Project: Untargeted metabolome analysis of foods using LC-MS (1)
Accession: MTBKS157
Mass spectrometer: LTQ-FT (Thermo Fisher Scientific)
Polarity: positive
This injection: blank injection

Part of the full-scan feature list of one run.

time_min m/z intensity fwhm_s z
96.07 328.274 6.2e3 18 -
96.22 1040.631 9.6e3 33 1
96.22 283.263 6.7e3 50 -
96.33 472.257 6.0e3 26 -
96.44 671.546 6.4e3 100 -
96.51 996.605 1.4e4 37 1
96.69 952.578 9.9e3 36 1
96.76 283.263 6.2e3 34 -
96.83 345.282 8.7e3 114 1
96.94 908.553 6.0e3 38 1
97.04 653.535 1.2e4 157 -
97.11 297.242 9.7e3 23 -
97.14 327.271 5.5e4 127 1
97.25 297.242 9.2e3 9 -
97.50 297.242 1.1e4 13 1
97.72 520.269 6.8e4 19 1
97.72 506.254 5.2e4 21 1
97.72 573.296 4.2e4 19 1
97.72 489.227 3.2e4 19 1
97.72 559.280 2.0e4 21 1
97.72 534.285 1.1e4 21 1
97.75 297.242 8.8e3 38 1
97.75 994.474 6.7e3 12 1
97.93 458.278 1.1e4 116 1
98.25 297.242 6.8e3 29 -
98.36 706.172 9.7e3 21 1
98.49 480.157 5.4e4 23 1
98.49 464.130 1.6e4 21 1
98.49 494.173 6.1e3 23 1
98.53 445.120 1.0e5 23 1
98.53 463.130 5.9e4 23 1
98.74 458.278 8.6e3 13 -
98.95 570.457 6.5e3 32 -
99.24 556.442 5.8e3 26 1
99.71 706.172 2.4e4 20 1
99.79 720.188 1.2e4 20 1
100.04 653.572 7.8e3 86 1
100.08 535.838 2.9e5 6 -
100.08 494.811 4.9e4 6 -
100.08 533.843 4.6e4 6 -
100.11 667.606 8.8e3 107 -
100.14 658.510 9.6e3 28 -
100.14 283.263 8.1e3 10 -
100.14 424.363 5.8e3 10 -
100.17 327.271 2.7e4 29 -
100.17 644.591 7.2e3 96 -
100.17 391.284 6.4e3 117 -
100.21 426.288 2.2e4 185 -
100.21 614.484 1.9e4 24 1
100.21 297.242 9.0e3 12 1
100.21 345.282 5.9e3 16 -
100.24 690.544 6.0e3 20 -
100.28 454.247 6.2e3 20 -
100.28 613.817 5.9e3 24 -
100.31 570.457 2.4e4 32 1
100.31 408.277 1.4e4 58 -
100.31 422.293 8.8e3 48 -
100.34 440.267 2.0e4 125 -
100.34 595.137 8.7e3 16 -
100.38 630.174 1.2e4 12 1
100.38 584.473 6.6e3 38 1
100.45 640.560 1.1e4 30 -
100.45 454.283 1.1e4 62 -
100.48 297.242 8.4e3 26 -
100.48 441.271 6.0e3 58 -
100.51 526.431 2.2e4 30 1
100.51 472.257 1.0e4 48 -
100.51 454.247 6.5e3 38 1
100.58 482.405 1.5e4 30 1
100.58 540.447 9.3e3 32 1
100.58 671.546 6.6e3 24 -
100.61 327.271 2.2e4 18 -
100.61 283.263 9.3e3 40 -
100.64 674.463 1.2e4 12 1
100.64 496.421 7.1e3 24 -
100.64 438.379 6.4e3 8 -
100.68 458.278 1.6e4 114 -
100.68 422.257 6.3e3 44 -
100.68 301.273 5.9e3 18 -
100.71 438.379 7.1e3 20 -
100.71 328.275 6.2e3 20 -
100.75 440.304 6.3e3 127 -
100.78 297.242 8.1e3 18 -
100.84 526.431 1.1e4 10 -
100.84 301.274 6.0e3 14 -
100.91 654.539 6.2e3 26 -
101.02 614.484 1.1e4 28 1
101.05 336.326 6.5e3 20 -
101.08 327.271 1.8e4 10 -
101.08 472.257 9.4e3 26 -
101.08 654.332 8.4e3 12 1
101.08 267.268 5.9e3 10 -
101.11 422.293 6.9e3 42 -
101.14 454.283 9.1e3 26 -
101.18 408.277 1.2e4 22 -
101.25 280.263 6.6e4 14 1
101.25 592.548 4.0e4 16 1
101.25 612.181 7.5e3 72 -
101.28 653.535 1.5e4 159 1
101.28 667.607 1.2e4 54 -
101.28 570.457 1.1e4 28 -
101.28 685.526 6.4e3 74 -
101.28 613.809 6.0e3 14 -
101.32 671.545 6.5e3 32 -
101.35 526.431 1.2e4 24 -
101.41 297.242 7.1e3 14 -
101.41 249.206 6.3e3 78 -
101.45 391.284 7.5e3 79 1
101.48 267.268 7.1e3 8 -
101.51 780.192 7.5e3 12 1
101.55 482.405 9.0e3 26 -
101.61 472.257 7.6e3 55 -
101.61 454.283 6.6e3 45 -
101.64 283.263 8.6e3 18 -
101.64 690.529 7.3e3 14 -
101.64 267.268 6.9e3 18 -
101.64 422.293 6.5e3 65 -
101.64 526.432 5.9e3 12 1
101.68 297.242 8.5e3 35 -
101.68 493.294 5.8e3 14 -
101.71 336.326 1.9e4 16 1
101.74 408.277 8.8e3 24 -
101.74 690.538 7.4e3 45 -
101.77 461.304 6.9e3 20 -
101.84 780.192 2.1e4 14 1
101.88 794.207 1.4e4 12 1
101.88 727.143 9.0e3 10 1
101.88 592.548 7.5e3 18 -
101.88 283.263 6.1e3 16 -
101.91 654.575 6.1e3 47 -
102.07 706.583 5.8e3 21 -
102.10 639.556 6.3e4 80 1
102.16 951.842 3.0e4 69 1
102.16 965.822 1.2e4 72 1
102.16 654.539 5.9e3 29 -
102.19 297.242 6.8e3 13 1
102.19 613.824 6.6e3 31 -
102.19 1265.130 6.1e3 27 -
102.23 267.268 8.2e3 39 -
102.26 522.135 8.2e3 8 -
102.26 706.583 6.5e3 32 -
102.29 554.176 1.7e5 14 1
102.29 537.150 6.0e4 14 1
102.29 555.175 5.4e4 14 -
102.29 520.138 4.4e4 12 -
102.29 371.101 1.2e4 8 -
102.29 391.284 6.2e3 21 -
102.32 519.139 1.7e5 14 1
102.32 568.192 2.5e4 14 1
102.32 671.546 7.4e3 56 -
102.32 554.162 6.8e3 14 -
102.39 937.863 9.4e3 51 -
102.39 454.283 6.4e3 18 1
102.39 297.242 6.2e3 12 -
102.42 644.591 1.9e4 113 1
102.42 440.267 9.7e3 10 -
102.42 613.803 6.2e3 18 -
102.45 954.862 6.9e3 92 1
102.45 690.508 5.8e3 14 -
102.49 666.604 5.3e4 137 1
102.49 780.192 4.9e4 12 1
102.49 794.207 4.0e4 12 1
102.49 727.144 1.1e4 14 1
102.49 641.572 7.6e3 171 -
102.49 1287.173 6.2e3 44 -
102.52 1250.149 6.3e3 45 -
102.55 440.267 6.6e3 20 -
102.59 643.588 4.7e4 131 -
102.59 653.572 2.4e4 192 -
102.59 938.865 6.7e3 47 -
102.62 408.278 6.0e3 36 -
102.69 668.610 5.9e3 28 -
102.73 352.321 1.2e4 14 1
102.73 267.268 9.7e3 10 -
102.73 383.363 6.2e3 14 -
102.79 454.283 6.8e3 22 -
102.89 612.181 1.8e4 52 1
102.89 654.575 1.0e4 168 1
102.89 267.268 9.8e3 18 -
102.89 626.197 9.2e3 46 -
102.92 625.199 1.2e4 48 -
102.95 704.194 7.8e3 18 1
102.95 426.288 6.4e3 16 -
102.99 610.184 6.8e4 52 -
103.02 624.200 3.6e4 48 -
103.02 718.209 1.3e4 16 1
103.05 327.271 6.0e3 16 -
103.09 611.184 2.5e4 52 1
103.22 422.293 6.6e3 44 -
103.25 267.268 8.9e3 14 -
103.42 422.295 6.7e3 22 -
103.53 267.268 9.2e3 19 -
103.63 454.283 7.8e3 82 -
103.94 422.293 6.3e3 27 -
104.16 868.227 2.3e4 13 1
104.19 667.607 1.1e4 59 -
104.19 854.211 8.5e3 15 1
104.23 864.268 9.1e3 32 1
104.30 644.591 7.9e3 34 -
104.48 422.293 5.8e3 47 -
